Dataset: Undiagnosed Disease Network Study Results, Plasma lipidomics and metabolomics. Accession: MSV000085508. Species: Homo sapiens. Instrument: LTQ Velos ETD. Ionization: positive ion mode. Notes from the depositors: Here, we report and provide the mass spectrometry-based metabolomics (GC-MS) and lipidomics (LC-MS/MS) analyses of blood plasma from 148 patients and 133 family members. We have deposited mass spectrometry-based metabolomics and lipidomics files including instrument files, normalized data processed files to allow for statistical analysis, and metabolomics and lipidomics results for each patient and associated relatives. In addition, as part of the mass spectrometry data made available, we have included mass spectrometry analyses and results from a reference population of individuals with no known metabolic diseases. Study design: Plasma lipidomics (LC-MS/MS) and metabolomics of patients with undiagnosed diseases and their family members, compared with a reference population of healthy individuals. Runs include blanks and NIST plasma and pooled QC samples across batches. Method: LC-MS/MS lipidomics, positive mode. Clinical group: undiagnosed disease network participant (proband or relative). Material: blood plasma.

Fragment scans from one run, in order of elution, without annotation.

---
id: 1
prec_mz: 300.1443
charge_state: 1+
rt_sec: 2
productMz: [106.003, 118.157, 128.041, 137.075, 139.006, 152.173, 164.914, 168.043, 174.149, 176.143, 181.103, 188.083, 198.235, 222.115, 237.934, 239.175, 240.196, 241.175, 258.254, 282.200, 283.076, 283.743]
i: [8, 7, 9, 5, 8, 10, 5, 4, 3, 4, 5, 8, 3, 4, 8, 5, 10, 10, 8, 100, 56, 6]

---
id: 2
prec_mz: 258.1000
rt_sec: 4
productMz: [98.931, 102.901, 105.867, 113.011, 120.920, 132.024, 136.083, 139.030, 140.035, 162.966, 168.049, 187.184, 197.170, 199.171, 212.072, 216.252, 217.104, 222.145, 223.238, 237.958, 240.139, 241.120]
i: [70, 4, 3, 2, 3, 3, 8, 3, 4, 9, 20, 6, 11, 6, 8, 6, 8, 21, 12, 12, 100, 77]

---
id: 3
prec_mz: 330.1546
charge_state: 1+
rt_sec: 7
productMz: [124.025, 145.107, 152.017, 181.201, 183.114, 185.983, 197.186, 207.032, 245.078, 254.156, 255.213, 267.186, 268.147, 270.201, 272.274, 286.159, 287.349, 289.130, 295.237, 312.219, 313.221, 330.154]
i: [3, 16, 3, 3, 3, 23, 3, 67, 6, 5, 3, 8, 3, 4, 4, 3, 2, 3, 4, 12, 15, 100]

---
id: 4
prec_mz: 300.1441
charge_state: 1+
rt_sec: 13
productMz: [97.076, 97.966, 106.086, 121.109, 128.076, 136.932, 138.013, 177.056, 195.015, 202.177, 210.095, 226.102, 230.025, 239.263, 240.188, 246.204, 254.077, 256.153, 258.292, 265.247, 282.275, 283.198]
i: [7, 3, 3, 3, 9, 13, 5, 8, 4, 5, 4, 7, 5, 5, 7, 13, 13, 8, 12, 6, 79, 100]

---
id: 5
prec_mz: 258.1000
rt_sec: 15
productMz: [95.094, 97.968, 98.952, 106.088, 115.141, 152.177, 155.091, 166.142, 167.871, 185.049, 198.981, 200.251, 210.189, 211.930, 216.978, 223.256, 224.186, 226.265, 230.228, 240.269, 241.164, 241.785]
i: [4, 2, 75, 3, 2, 4, 6, 5, 2, 8, 5, 5, 3, 8, 30, 3, 7, 7, 5, 70, 100, 21]

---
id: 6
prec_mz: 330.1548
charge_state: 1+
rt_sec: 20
productMz: [124.104, 145.179, 154.995, 165.195, 169.205, 186.083, 187.008, 207.082, 208.053, 238.252, 241.169, 245.006, 253.918, 256.246, 258.133, 270.222, 284.273, 285.184, 294.063, 295.284, 312.025, 313.217]
i: [3, 3, 2, 4, 3, 22, 7, 100, 4, 2, 2, 5, 4, 3, 10, 5, 2, 4, 2, 6, 11, 27]

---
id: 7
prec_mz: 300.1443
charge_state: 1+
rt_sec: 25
productMz: [94.004, 106.065, 108.040, 123.065, 135.083, 140.112, 186.861, 194.155, 202.118, 212.767, 227.177, 237.084, 241.106, 243.147, 265.086, 269.774, 281.348, 282.291, 283.286]
i: [2, 6, 3, 2, 5, 4, 2, 18, 9, 6, 4, 3, 12, 2, 5, 4, 7, 72, 100]

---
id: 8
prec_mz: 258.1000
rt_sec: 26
productMz: [98.919, 113.940, 126.132, 130.047, 137.000, 154.924, 167.215, 172.036, 199.193, 200.131, 202.103, 210.099, 211.096, 212.161, 216.155, 216.976, 222.188, 223.097, 231.164, 239.102, 240.197, 241.148]
i: [50, 2, 3, 3, 3, 3, 3, 2, 8, 4, 6, 2, 18, 2, 2, 3, 6, 3, 4, 4, 53, 100]

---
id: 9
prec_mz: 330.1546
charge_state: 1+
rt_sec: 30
productMz: [139.044, 145.137, 165.054, 186.014, 186.960, 188.207, 207.136, 208.199, 238.279, 240.125, 244.987, 252.131, 255.155, 258.112, 272.249, 284.189, 285.263, 289.003, 295.268, 299.307, 312.196, 313.093]
i: [5, 5, 5, 32, 5, 4, 100, 3, 3, 4, 9, 4, 4, 4, 6, 3, 3, 6, 4, 4, 15, 23]

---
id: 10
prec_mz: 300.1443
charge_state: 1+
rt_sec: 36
productMz: [98.010, 100.129, 106.095, 123.103, 165.028, 168.139, 169.000, 175.200, 210.898, 211.976, 226.193, 232.117, 234.206, 240.240, 242.222, 258.214, 265.315, 266.253, 268.081, 269.111, 282.201, 283.218]
i: [9, 6, 7, 3, 3, 6, 4, 13, 4, 8, 8, 5, 3, 12, 15, 9, 13, 4, 8, 4, 47, 100]

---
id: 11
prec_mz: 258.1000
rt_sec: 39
productMz: [86.090, 99.001, 115.136, 123.077, 142.186, 147.089, 157.092, 158.116, 167.927, 169.831, 183.998, 186.057, 198.189, 209.099, 213.260, 214.869, 216.851, 226.149, 229.152, 239.199, 240.117, 241.132]
i: [2, 32, 3, 3, 4, 2, 3, 7, 3, 4, 4, 5, 5, 6, 6, 9, 2, 4, 7, 11, 30, 100]

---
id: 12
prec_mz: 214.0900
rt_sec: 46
productMz: [99.070, 111.151, 123.156, 131.017, 140.926, 144.074, 153.176, 153.964, 157.878, 161.164, 167.129, 173.186, 180.109, 197.228, 197.974, 212.200]
i: [6, 4, 3, 2, 27, 4, 12, 36, 28, 6, 4, 18, 9, 100, 9, 7]

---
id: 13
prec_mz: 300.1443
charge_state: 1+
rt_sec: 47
productMz: [97.019, 106.075, 114.067, 139.115, 158.037, 168.058, 178.073, 198.243, 212.168, 225.166, 240.160, 240.980, 253.176, 254.120, 258.114, 259.140, 264.111, 265.327, 270.279, 281.298, 282.164, 283.169]
i: [11, 12, 5, 6, 7, 13, 5, 5, 17, 8, 4, 5, 6, 14, 15, 6, 10, 21, 7, 9, 89, 100]

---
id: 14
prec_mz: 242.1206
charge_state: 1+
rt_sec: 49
productMz: [86.120, 105.895, 119.072, 124.095, 134.983, 142.100, 165.104, 173.078, 182.154, 184.030, 194.015, 198.076, 199.218, 200.085, 200.852, 209.934, 214.173, 215.105, 223.221, 224.114, 225.173]
i: [3, 9, 4, 26, 8, 29, 6, 2, 44, 14, 5, 3, 5, 11, 58, 5, 22, 7, 8, 100, 75]

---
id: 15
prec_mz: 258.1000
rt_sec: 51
productMz: [99.062, 106.038, 106.927, 135.091, 165.041, 170.946, 174.879, 179.124, 185.132, 186.009, 198.140, 200.185, 201.173, 213.123, 217.047, 222.268, 223.171, 225.276, 239.142, 240.211, 241.195, 245.147]
i: [93, 6, 12, 10, 8, 9, 9, 12, 9, 14, 8, 8, 11, 19, 24, 6, 18, 7, 7, 46, 100, 5]

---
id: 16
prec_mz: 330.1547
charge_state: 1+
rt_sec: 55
productMz: [84.107, 123.115, 145.110, 161.927, 169.116, 171.099, 186.005, 206.264, 207.111, 214.095, 215.176, 252.992, 255.132, 258.217, 271.078, 272.244, 284.206, 294.147, 295.127, 312.278, 313.274, 330.152]
i: [4, 3, 13, 5, 6, 4, 39, 5, 97, 4, 3, 3, 3, 8, 10, 7, 5, 5, 4, 15, 10, 100]

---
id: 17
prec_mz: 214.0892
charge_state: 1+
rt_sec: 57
productMz: [72.096, 88.126, 99.081, 102.111, 114.022, 114.981, 136.165, 142.154, 156.034, 156.925, 157.920, 164.160, 168.151, 171.100, 172.098, 177.197, 178.081, 179.137, 186.007, 196.154, 196.917]
i: [12, 17, 4, 3, 23, 4, 23, 14, 11, 37, 32, 10, 9, 4, 50, 3, 10, 31, 10, 86, 100]

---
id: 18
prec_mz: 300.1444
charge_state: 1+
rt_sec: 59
productMz: [97.095, 101.009, 114.951, 140.096, 149.144, 160.922, 167.838, 186.104, 199.166, 202.187, 211.086, 213.178, 214.000, 225.134, 228.978, 240.216, 241.198, 253.185, 254.258, 258.170, 265.162, 283.244]
i: [10, 6, 14, 7, 4, 9, 7, 14, 16, 5, 6, 8, 6, 11, 5, 17, 11, 8, 8, 15, 10, 100]

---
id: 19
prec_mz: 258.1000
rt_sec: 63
productMz: [77.102, 98.982, 111.134, 134.169, 140.017, 148.190, 151.100, 171.098, 179.041, 179.892, 183.086, 185.240, 186.097, 188.104, 198.117, 199.023, 216.925, 230.239, 238.211, 240.196, 241.120, 243.094]
i: [5, 53, 7, 5, 6, 4, 6, 3, 5, 3, 3, 7, 13, 5, 13, 4, 16, 5, 5, 51, 100, 6]

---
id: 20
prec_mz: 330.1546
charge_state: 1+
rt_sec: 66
productMz: [145.102, 165.108, 175.035, 186.084, 186.975, 200.096, 207.001, 213.104, 238.301, 242.273, 244.998, 253.967, 255.993, 258.195, 267.011, 270.276, 272.298, 284.268, 285.223, 294.197, 312.153, 313.187]
i: [15, 4, 3, 29, 4, 6, 100, 3, 7, 5, 5, 5, 7, 3, 3, 3, 6, 3, 4, 3, 18, 24]

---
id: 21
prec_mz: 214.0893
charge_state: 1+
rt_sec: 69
productMz: [95.038, 138.103, 138.827, 146.109, 153.095, 154.072, 157.159, 158.120, 172.117, 181.041, 191.104, 196.126, 197.160, 199.186]
i: [8, 4, 6, 14, 10, 19, 25, 50, 40, 7, 11, 100, 81, 7]

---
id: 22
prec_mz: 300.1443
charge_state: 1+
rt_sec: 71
productMz: [94.940, 123.976, 127.096, 165.210, 168.072, 178.024, 194.189, 202.252, 223.212, 240.215, 240.966, 242.185, 244.278, 253.812, 258.225, 258.921, 265.236, 268.010, 269.181, 272.199, 282.286, 283.249]
i: [8, 7, 4, 9, 7, 5, 3, 7, 2, 6, 13, 4, 11, 7, 18, 3, 13, 3, 4, 3, 74, 100]

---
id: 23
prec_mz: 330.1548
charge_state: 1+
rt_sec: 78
productMz: [99.010, 145.029, 150.118, 165.139, 169.039, 186.036, 187.050, 194.068, 207.045, 237.980, 252.283, 253.017, 258.134, 267.005, 269.249, 270.135, 272.144, 284.278, 287.880, 295.239, 312.218, 313.043]
i: [2, 9, 3, 2, 3, 33, 4, 3, 100, 2, 3, 3, 7, 3, 4, 2, 10, 6, 3, 4, 20, 19]

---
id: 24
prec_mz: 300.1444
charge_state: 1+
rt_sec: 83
productMz: [95.080, 99.054, 106.033, 110.890, 122.032, 124.078, 124.933, 139.930, 163.127, 168.128, 172.072, 200.126, 214.902, 226.021, 237.189, 238.258, 240.007, 242.160, 259.132, 282.128, 283.078, 292.064]
i: [6, 7, 4, 8, 4, 7, 3, 8, 5, 7, 10, 6, 5, 10, 4, 11, 26, 19, 12, 82, 100, 4]

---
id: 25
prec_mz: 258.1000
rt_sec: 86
productMz: [99.010, 123.104, 129.145, 155.073, 158.050, 163.011, 176.128, 183.167, 183.953, 186.044, 195.026, 198.222, 199.100, 216.891, 221.980, 223.241, 229.234, 230.265, 239.020, 240.190, 241.237, 248.926]
i: [41, 4, 4, 10, 15, 4, 4, 6, 4, 5, 9, 6, 6, 32, 5, 7, 2, 3, 5, 75, 100, 3]

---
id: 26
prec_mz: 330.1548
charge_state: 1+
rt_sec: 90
productMz: [123.032, 124.024, 145.105, 151.076, 152.200, 165.175, 185.109, 186.077, 207.075, 207.821, 244.990, 246.292, 252.274, 253.203, 266.989, 272.169, 284.270, 288.130, 295.152, 299.832, 312.351, 313.267]
i: [3, 2, 6, 3, 3, 4, 3, 23, 100, 3, 4, 3, 3, 4, 3, 3, 4, 2, 3, 6, 20, 27]

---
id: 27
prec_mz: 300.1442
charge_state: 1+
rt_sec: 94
productMz: [106.084, 114.100, 121.880, 149.188, 155.954, 158.026, 168.138, 180.995, 192.096, 222.045, 227.014, 238.172, 241.198, 256.179, 258.218, 265.294, 269.901, 282.240, 283.222, 284.019, 285.114, 292.186]
i: [10, 6, 3, 8, 5, 4, 14, 12, 3, 8, 4, 6, 14, 5, 21, 21, 4, 100, 73, 5, 4, 5]

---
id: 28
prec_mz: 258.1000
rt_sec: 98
productMz: [85.109, 99.043, 109.035, 123.094, 129.172, 130.054, 149.817, 160.089, 178.828, 185.046, 186.084, 195.206, 212.965, 214.079, 214.980, 216.044, 217.060, 222.959, 230.095, 240.166, 241.177]
i: [4, 53, 2, 2, 6, 22, 3, 4, 2, 2, 2, 9, 7, 2, 5, 7, 2, 18, 1, 51, 100]

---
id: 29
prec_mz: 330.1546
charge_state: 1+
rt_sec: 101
productMz: [73.094, 125.090, 130.020, 145.113, 165.012, 186.080, 187.130, 207.081, 230.740, 232.255, 242.159, 252.992, 254.027, 258.191, 267.129, 272.035, 294.095, 295.313, 301.272, 306.916, 312.212, 313.135]
i: [3, 4, 3, 17, 3, 33, 5, 100, 3, 4, 3, 5, 5, 6, 7, 13, 3, 3, 4, 3, 13, 28]

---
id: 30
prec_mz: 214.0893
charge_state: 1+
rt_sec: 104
productMz: [72.090, 88.015, 95.125, 113.028, 114.086, 142.108, 157.965, 168.033, 186.110, 196.116, 197.121, 211.193]
i: [12, 6, 7, 6, 6, 21, 32, 7, 3, 53, 100, 16]

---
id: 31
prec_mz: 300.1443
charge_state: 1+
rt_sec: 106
productMz: [74.082, 107.047, 109.079, 110.970, 112.128, 167.052, 168.967, 170.005, 187.140, 200.189, 212.085, 229.024, 240.009, 242.129, 254.170, 256.024, 263.786, 265.177, 268.244, 270.066, 282.157, 283.202]
i: [3, 4, 3, 5, 11, 6, 11, 6, 3, 5, 6, 4, 6, 4, 5, 16, 10, 12, 13, 9, 94, 100]

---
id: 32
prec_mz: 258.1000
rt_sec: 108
productMz: [99.002, 100.095, 104.115, 106.981, 112.074, 124.936, 129.013, 170.060, 194.125, 196.204, 198.028, 199.117, 201.061, 205.107, 214.971, 216.119, 217.239, 222.063, 223.132, 232.862, 240.229, 241.135]
i: [39, 7, 2, 2, 2, 4, 5, 2, 3, 3, 11, 7, 4, 2, 12, 8, 11, 4, 10, 3, 48, 100]

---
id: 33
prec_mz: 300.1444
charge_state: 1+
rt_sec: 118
productMz: [97.033, 101.002, 107.037, 127.031, 164.955, 168.093, 169.186, 175.188, 199.032, 207.927, 224.893, 227.043, 240.056, 241.090, 242.267, 258.148, 259.087, 265.049, 268.243, 272.236, 272.992, 283.255]
i: [13, 4, 4, 3, 8, 9, 7, 5, 3, 20, 15, 19, 24, 34, 14, 11, 4, 8, 3, 8, 5, 100]

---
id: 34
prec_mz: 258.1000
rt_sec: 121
productMz: [98.995, 118.061, 128.995, 155.081, 168.053, 181.018, 183.169, 183.776, 186.101, 197.189, 205.034, 212.240, 214.125, 218.824, 223.014, 230.177, 235.156, 238.165, 239.026, 240.194, 241.024, 242.061]
i: [30, 3, 8, 24, 4, 5, 20, 4, 5, 8, 12, 4, 11, 17, 9, 9, 4, 3, 8, 77, 100, 4]

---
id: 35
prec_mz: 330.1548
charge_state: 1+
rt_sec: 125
productMz: [97.091, 145.025, 186.037, 206.020, 207.123, 220.209, 244.909, 246.082, 253.055, 258.124, 259.132, 263.190, 268.289, 269.203, 270.251, 271.117, 272.123, 286.950, 288.086, 295.077, 312.349, 313.042]
i: [3, 5, 23, 4, 100, 3, 3, 3, 6, 5, 3, 5, 3, 4, 5, 4, 13, 25, 4, 6, 10, 7]

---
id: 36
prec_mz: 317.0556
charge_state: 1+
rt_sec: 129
productMz: [119.018, 155.868, 165.115, 179.181, 189.183, 229.096, 231.192, 235.255, 243.127, 255.270, 256.296, 257.050, 271.154, 272.163, 275.264, 281.266, 289.087, 290.222, 291.963, 298.226, 299.092, 300.268]
i: [2, 3, 3, 2, 2, 2, 2, 2, 2, 8, 20, 8, 100, 11, 3, 2, 52, 3, 3, 8, 61, 25]

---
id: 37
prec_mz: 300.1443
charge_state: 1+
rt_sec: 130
productMz: [99.026, 138.025, 155.035, 168.055, 184.043, 186.051, 191.048, 195.184, 195.901, 211.975, 234.815, 238.056, 238.865, 240.300, 256.069, 258.100, 265.004, 266.043, 272.041, 282.076, 283.144, 290.000]
i: [6, 8, 10, 21, 4, 6, 11, 11, 5, 11, 5, 4, 6, 14, 45, 7, 11, 8, 43, 100, 87, 4]

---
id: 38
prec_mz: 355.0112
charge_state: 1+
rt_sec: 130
productMz: [139.089, 151.011, 180.894, 231.149, 232.141, 239.032, 247.026, 249.034, 255.162, 256.885, 267.109, 292.997, 294.966, 299.245, 309.074, 309.842, 310.937, 313.245, 319.301, 323.187, 337.049, 338.211]
i: [5, 5, 5, 9, 8, 9, 6, 7, 7, 14, 13, 41, 43, 9, 82, 9, 27, 12, 5, 5, 100, 7]

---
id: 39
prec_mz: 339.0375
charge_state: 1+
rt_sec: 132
productMz: [98.871, 123.084, 151.187, 163.030, 179.088, 191.185, 207.163, 213.184, 247.217, 251.136, 265.173, 279.057, 280.991, 293.157, 295.084, 296.865, 303.315, 307.187, 308.229, 311.063, 321.138, 322.328]
i: [7, 2, 4, 3, 2, 5, 2, 4, 2, 7, 5, 8, 100, 8, 3, 6, 6, 3, 3, 52, 47, 11]

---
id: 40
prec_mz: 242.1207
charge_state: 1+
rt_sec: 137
productMz: [98.052, 106.080, 111.998, 141.068, 149.947, 151.032, 168.072, 169.130, 178.068, 179.106, 180.110, 182.054, 196.142, 198.098, 200.189, 206.066, 207.127, 208.069, 214.148, 223.120, 224.125, 225.079]
i: [8, 3, 6, 15, 40, 32, 3, 6, 7, 4, 9, 11, 12, 4, 4, 14, 6, 70, 9, 5, 55, 100]

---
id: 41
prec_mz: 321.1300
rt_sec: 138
productMz: [113.000, 127.015, 165.031, 179.047, 195.042, 207.065, 209.057, 275.128, 285.112, 303.123, 321.134]
i: [2, 7, 12, 4, 100, 59, 2, 29, 3, 72, 13]

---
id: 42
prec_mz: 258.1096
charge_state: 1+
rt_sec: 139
productMz: [104.107, 125.000, 184.073, 258.113]
i: [100, 5, 9, 67]

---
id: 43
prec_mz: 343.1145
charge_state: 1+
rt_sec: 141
productMz: [229.047, 282.245, 343.115]
i: [17, 1, 100]

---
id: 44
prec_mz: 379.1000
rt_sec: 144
productMz: [125.908, 129.952, 153.088, 163.904, 188.851, 195.003, 195.041, 236.745, 292.362, 321.048]
i: [23, 25, 25, 27, 27, 28, 30, 22, 24, 100]

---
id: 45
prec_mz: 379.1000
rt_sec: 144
productMz: [138.962, 194.961, 205.095, 217.232, 235.082, 250.029, 274.067, 289.093, 301.118, 303.271, 314.224, 317.255, 321.084, 330.176, 333.018, 335.995, 337.318, 343.202, 347.146, 360.135, 361.238, 370.798]
i: [3, 6, 2, 2, 2, 3, 3, 2, 3, 2, 3, 4, 100, 2, 2, 2, 3, 13, 2, 2, 30, 11]

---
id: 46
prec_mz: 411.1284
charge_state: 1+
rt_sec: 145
productMz: [127.015, 163.032, 184.073, 197.057, 227.068, 293.366, 293.735, 353.075]
i: [24, 4, 11, 13, 100, 5, 5, 13]

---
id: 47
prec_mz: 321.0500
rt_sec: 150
productMz: [113.000, 127.015, 141.031, 165.031, 179.047, 195.042, 207.065, 209.057, 275.128, 303.123, 321.050]
i: [2, 6, 1, 13, 3, 100, 2, 2, 1, 3, 49]

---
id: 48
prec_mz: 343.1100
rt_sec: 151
productMz: [167.092, 204.007, 211.084, 219.181, 227.065, 229.057, 231.210, 232.931, 240.107, 243.208, 244.074, 267.053, 270.326, 276.941, 282.169, 283.219, 293.337, 300.916, 307.325, 313.100, 325.133, 326.141]
i: [10, 11, 11, 9, 21, 100, 15, 5, 13, 19, 15, 11, 9, 8, 80, 14, 6, 8, 14, 7, 27, 23]

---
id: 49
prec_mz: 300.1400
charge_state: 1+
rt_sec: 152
productMz: [81.090, 108.036, 110.900, 120.116, 165.192, 168.139, 172.056, 179.782, 183.143, 191.225, 202.183, 203.256, 241.027, 243.091, 246.951, 255.122, 258.092, 264.935, 268.248, 268.936, 282.139, 283.202]
i: [1, 1, 2, 1, 2, 2, 1, 1, 3, 3, 3, 1, 14, 2, 2, 2, 4, 6, 2, 1, 10, 100]

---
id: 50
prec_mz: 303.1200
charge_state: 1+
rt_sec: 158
productMz: [195.082, 207.026, 207.784, 221.017, 223.129, 259.185, 274.074, 275.137, 275.899, 285.147]
i: [13, 100, 2, 1, 1, 2, 2, 71, 1, 30]

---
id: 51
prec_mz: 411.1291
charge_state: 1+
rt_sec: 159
productMz: [104.993, 123.042, 127.016, 128.953, 164.920, 197.059, 209.078, 223.095, 227.067, 234.918, 246.925, 247.092, 251.125, 267.120, 274.911, 275.067, 323.181, 328.832, 329.134, 337.194, 350.832, 411.123]
i: [10, 14, 17, 100, 12, 16, 31, 24, 78, 18, 13, 27, 14, 27, 54, 14, 27, 95, 14, 11, 14, 13]

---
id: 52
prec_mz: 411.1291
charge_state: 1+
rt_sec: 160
productMz: [181.051, 215.151, 231.103, 239.146, 247.022, 267.086, 275.048, 277.042, 279.294, 309.216, 323.334, 329.049, 335.416, 337.183, 347.231, 351.160, 353.017, 367.265, 379.292, 392.137, 393.236, 394.426]
i: [2, 2, 3, 2, 3, 3, 8, 2, 2, 2, 11, 25, 2, 6, 3, 9, 100, 3, 4, 5, 13, 2]

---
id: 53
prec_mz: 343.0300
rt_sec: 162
productMz: [129.004, 165.135, 183.226, 207.011, 211.024, 212.971, 229.033, 255.026, 257.162, 260.968, 262.987, 268.116, 282.298, 283.005, 284.040, 297.193, 298.332, 299.178, 301.028, 306.821, 311.068, 325.183]
i: [8, 15, 32, 10, 16, 9, 100, 36, 12, 28, 17, 66, 14, 10, 13, 13, 9, 13, 16, 11, 42, 39]

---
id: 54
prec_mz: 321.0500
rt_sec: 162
productMz: [113.000, 127.015, 141.031, 165.031, 179.047, 195.042, 207.065, 209.057, 275.128, 303.123, 321.050]
i: [2, 7, 1, 13, 3, 100, 9, 2, 5, 12, 48]

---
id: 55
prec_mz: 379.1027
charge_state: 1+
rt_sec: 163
productMz: [194.834, 223.977, 229.051, 237.034, 243.012, 265.164, 267.200, 277.215, 279.031, 291.186, 296.978, 305.189, 309.082, 319.045, 320.970, 332.348, 334.909, 336.260, 347.170, 360.235, 361.164, 370.716]
i: [6, 4, 4, 5, 4, 8, 6, 4, 7, 11, 10, 3, 4, 15, 100, 4, 7, 6, 11, 6, 32, 6]

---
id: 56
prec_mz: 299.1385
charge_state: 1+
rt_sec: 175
productMz: [134.839, 139.082, 164.905, 190.144, 195.125, 201.039, 213.087, 221.048, 227.127, 229.164, 240.164, 241.102, 242.228, 245.154, 254.919, 256.914, 259.208, 260.016, 269.137, 273.186, 283.085, 284.094]
i: [2, 2, 5, 1, 2, 6, 4, 4, 2, 1, 100, 15, 8, 2, 8, 4, 3, 2, 4, 2, 17, 13]

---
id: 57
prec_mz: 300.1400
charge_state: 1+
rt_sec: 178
productMz: [125.013, 139.155, 152.069, 164.095, 168.167, 172.179, 200.086, 208.165, 211.033, 225.247, 228.192, 236.852, 238.811, 241.185, 254.111, 255.144, 256.136, 258.314, 259.047, 277.114, 282.256, 283.036]
i: [1, 2, 1, 2, 2, 3, 5, 3, 2, 1, 2, 1, 2, 27, 2, 4, 6, 5, 10, 5, 19, 100]

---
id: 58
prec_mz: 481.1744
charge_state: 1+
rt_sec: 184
productMz: [151.016, 181.026, 189.031, 195.043, 245.094, 301.157, 369.050, 425.112, 481.174]
i: [3, 36, 21, 1, 53, 2, 12, 100, 23]

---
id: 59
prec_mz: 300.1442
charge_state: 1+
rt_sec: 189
productMz: [99.041, 106.009, 111.086, 112.095, 154.983, 162.948, 165.012, 168.129, 171.987, 173.065, 215.068, 235.293, 237.000, 240.053, 241.162, 254.217, 258.161, 259.062, 264.246, 268.169, 282.158, 283.034]
i: [6, 4, 3, 3, 4, 5, 4, 7, 5, 7, 7, 3, 3, 4, 17, 9, 10, 5, 8, 4, 40, 100]

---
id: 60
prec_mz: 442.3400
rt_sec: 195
productMz: [94.049, 103.060, 115.076, 117.091, 175.133, 185.172, 233.175, 251.272, 256.741, 264.125, 279.930, 288.858, 322.818, 344.304, 344.808, 352.719, 357.147, 362.841, 380.852, 424.759, 425.310, 442.338]
i: [4, 5, 7, 59, 35, 5, 10, 5, 5, 5, 5, 7, 15, 4, 19, 5, 84, 100, 42, 19, 9, 29]

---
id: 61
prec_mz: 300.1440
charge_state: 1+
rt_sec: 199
productMz: [98.966, 112.051, 138.096, 162.087, 164.899, 169.164, 169.816, 194.172, 196.066, 237.175, 240.005, 241.198, 242.098, 253.051, 254.286, 255.234, 256.143, 257.284, 265.096, 282.223, 283.122, 283.884]
i: [8, 5, 4, 3, 4, 4, 4, 5, 3, 3, 7, 12, 4, 4, 3, 3, 5, 3, 3, 46, 100, 4]

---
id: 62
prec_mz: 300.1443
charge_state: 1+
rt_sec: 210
productMz: [81.082, 107.948, 123.063, 156.919, 165.109, 168.059, 195.187, 198.060, 212.153, 215.124, 217.133, 223.213, 236.990, 239.303, 240.116, 242.012, 260.060, 268.202, 272.325, 282.128, 283.164, 284.881]
i: [5, 3, 4, 3, 5, 12, 5, 7, 4, 4, 4, 6, 3, 3, 6, 3, 6, 4, 5, 31, 100, 3]

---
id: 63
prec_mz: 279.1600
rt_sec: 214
productMz: [149.023, 201.046, 260.863]
i: [100, 6, 5]
